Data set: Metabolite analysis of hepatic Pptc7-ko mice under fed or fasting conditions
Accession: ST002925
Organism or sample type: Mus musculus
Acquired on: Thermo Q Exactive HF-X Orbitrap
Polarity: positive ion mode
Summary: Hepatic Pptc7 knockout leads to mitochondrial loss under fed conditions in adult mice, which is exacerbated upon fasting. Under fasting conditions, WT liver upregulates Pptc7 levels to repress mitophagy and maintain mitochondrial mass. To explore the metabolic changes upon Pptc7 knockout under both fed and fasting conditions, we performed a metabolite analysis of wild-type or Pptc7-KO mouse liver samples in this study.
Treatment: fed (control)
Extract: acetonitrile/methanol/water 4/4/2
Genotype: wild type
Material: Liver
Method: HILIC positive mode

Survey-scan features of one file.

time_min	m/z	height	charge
6.93	170.092	2.8e5	-
6.93	176.128	2.4e5	-
6.94	138.055	1.2e6	-
6.94	165.051	9.6e5	-
6.94	805.053	3.8e5	-
6.95	146.019	2.2e6	-
6.95	158.154	1.5e6	1
6.95	244.264	1.5e6	-
6.95	115.123	9.5e5	-
6.95	107.967	9.3e5	-
6.95	123.117	4.3e5	-
6.95	91.055	4.0e5	-
6.95	222.055	4.0e5	-
6.95	432.359	3.9e5	-
6.95	332.096	3.9e5	-
6.95	268.998	3.3e5	-
6.95	259.283	2.9e5	-
6.95	169.134	2.7e5	-
6.95	890.530	2.5e5	-
6.95	444.359	2.4e5	-
6.95	265.155	2.3e5	-
6.96	86.097	3.2e6	-
6.96	102.128	1.5e6	-
6.96	262.238	1.5e6	-
6.96	643.551	5.3e5	-
6.96	482.324	5.1e5	-
6.96	817.051	3.3e5	-
6.96	102.034	2.5e5	-
6.97	104.107	1.9e6	-
6.97	120.966	8.5e5	-
6.97	202.969	5.2e5	-
6.97	284.972	3.0e5	-
6.97	113.108	2.8e5	-
6.98	490.400	2.1e6	1
6.98	307.044	9.8e5	-
6.98	148.043	3.5e5	-
6.98	138.043	3.3e5	-
6.98	191.154	2.7e5	-
6.98	480.309	2.6e5	-
6.98	824.554	2.6e5	-
6.98	139.123	2.6e5	-
6.98	178.072	2.3e5	-
6.99	256.300	1.2e6	1
6.99	125.108	1.0e6	-
6.99	196.181	8.5e5	-
6.99	343.296	2.7e5	-
6.99	267.116	2.4e5	-
7.00	563.265	8.4e5	1
7.00	240.102	6.1e5	-
7.00	391.332	5.1e5	-
7.00	111.519	4.4e5	-
7.00	245.267	3.1e5	-
7.01	904.589	2.1e6	1
7.01	299.269	2.0e6	-
7.01	909.545	1.6e6	1
7.01	852.550	1.3e6	1
7.01	790.574	1.0e6	-
7.01	174.149	7.4e5	-
7.01	363.301	6.6e5	-
7.01	878.571	6.3e5	1
7.01	651.534	5.8e5	1
7.01	885.550	5.1e5	1
7.01	812.206	4.2e5	-
7.01	285.254	2.6e5	-
7.01	418.343	2.3e5	-
7.02	860.617	2.6e6	1
7.02	887.564	2.5e6	1
7.02	862.631	2.0e6	1
7.02	625.519	1.5e6	1
7.02	818.567	1.3e6	1
7.02	848.615	1.3e6	1
7.02	766.574	9.9e5	1
7.02	826.534	8.6e5	-
7.02	848.554	7.3e5	1
7.02	870.543	7.1e5	-
7.02	872.558	6.6e5	1
7.02	476.385	6.4e5	-
7.02	800.987	4.0e5	-
7.02	842.564	3.3e5	-
7.02	902.574	2.9e5	-
7.02	140.002	2.5e5	-
7.03	844.526	3.2e6	1
7.03	838.630	2.4e6	1
7.03	824.617	1.2e6	1
7.03	816.549	4.7e5	-
7.04	792.589	9.8e5	1
7.04	818.605	8.2e5	-
7.04	791.577	5.9e5	-
7.05	802.536	2.1e6	1
7.06	794.568	2.0e6	1
7.06	820.523	1.9e6	1
7.06	793.558	1.6e6	-
7.06	768.589	1.3e6	1
7.06	822.595	1.0e6	-
7.06	840.643	5.9e5	-
7.07	794.604	1.6e6	-
7.09	599.504	1.5e6	1
7.09	846.535	7.9e5	-
7.09	822.537	7.6e5	-
7.11	792.553	1.8e6	-
7.11	795.609	9.6e5	-
7.11	775.604	5.9e5	-
7.12	184.073	3.0e6	-
7.13	815.635	1.3e6	-
7.13	601.517	5.9e5	-
7.13	742.538	5.0e5	-
7.14	769.558	1.3e6	-
7.14	754.475	3.7e5	-
7.15	754.538	2.9e6	1
7.15	800.617	2.0e6	1
7.15	864.567	3.8e5	-
7.16	757.199	9.2e5	-
7.16	824.552	8.7e5	-
7.16	760.931	6.7e5	-
7.16	862.554	6.7e5	-
7.18	575.503	1.6e6	1
7.19	166.134	2.3e5	-
7.20	116.107	2.7e6	-
7.20	746.606	1.1e6	1
7.20	88.113	9.6e5	-
7.20	704.521	3.7e5	-
7.20	270.091	3.6e5	-
7.20	743.541	3.1e5	-
7.21	706.537	2.1e6	1
7.21	781.053	1.4e6	1
7.21	720.554	1.0e6	1
7.21	720.590	8.4e5	1
7.21	744.589	8.2e5	1
7.21	770.062	4.9e5	-
7.21	718.576	4.5e5	-
7.21	771.064	4.5e5	-
7.21	728.523	4.5e5	-
7.21	837.545	4.1e5	-
7.21	757.206	4.0e5	-
7.21	148.043	3.8e5	-
7.21	753.524	3.5e5	-
7.21	136.940	2.3e5	-
7.22	291.070	1.5e6	-
7.22	665.460	8.2e5	-
7.22	774.563	6.4e5	-
7.22	132.102	5.8e5	-
7.22	794.061	4.9e5	-
7.22	415.211	4.9e5	-
7.22	244.263	4.0e5	-
7.22	262.191	3.9e5	-
7.22	627.534	3.8e5	-
7.22	146.154	3.4e5	-
7.22	377.263	2.7e5	-
7.22	154.097	2.6e5	-
7.22	128.143	2.5e5	-
7.22	113.108	2.4e5	-
7.22	90.092	2.3e5	-
7.23	158.154	2.1e6	1
7.23	144.982	1.2e6	-
7.23	805.051	5.6e5	-
7.23	793.054	4.6e5	-
7.23	221.170	3.6e5	-
7.23	333.334	2.7e5	-
7.23	764.527	2.6e5	-
7.24	186.185	2.6e6	-
7.24	441.332	1.1e6	1
7.24	482.324	5.1e5	1
7.24	114.092	4.6e5	-
7.24	148.112	3.6e5	-
7.24	218.211	2.4e5	-
7.24	915.539	2.4e5	-
7.24	212.118	2.4e5	-
7.25	120.081	3.1e6	1
7.25	130.086	3.0e6	1
7.25	865.528	1.7e6	1
7.25	162.149	8.5e5	-
7.25	288.253	7.3e5	-
7.25	680.479	6.9e5	1
7.25	131.082	6.1e5	-
7.25	112.087	5.3e5	-
7.25	666.384	4.7e5	1
7.25	101.071	3.9e5	-
7.25	795.068	3.5e5	-
7.25	891.542	3.5e5	1
7.25	302.305	3.5e5	-
7.25	258.279	3.4e5	-
7.25	776.579	3.2e5	-
7.25	74.061	3.1e5	-
7.25	106.087	3.0e5	-
7.25	823.541	2.6e5	-
7.25	886.553	2.5e5	-
7.25	111.519	2.3e5	-
7.26	74.097	1.4e6	-
7.26	124.087	1.4e6	-
7.26	448.342	1.1e6	1
7.26	165.139	9.2e5	-
7.26	137.107	6.5e5	-
7.26	454.389	6.0e5	-
7.26	288.289	4.4e5	-
7.26	79.990	3.6e5	-
7.26	151.123	3.5e5	-
7.26	155.118	2.8e5	-
7.26	184.133	2.7e5	-
7.26	894.562	2.5e5	-
7.27	156.113	1.2e6	-
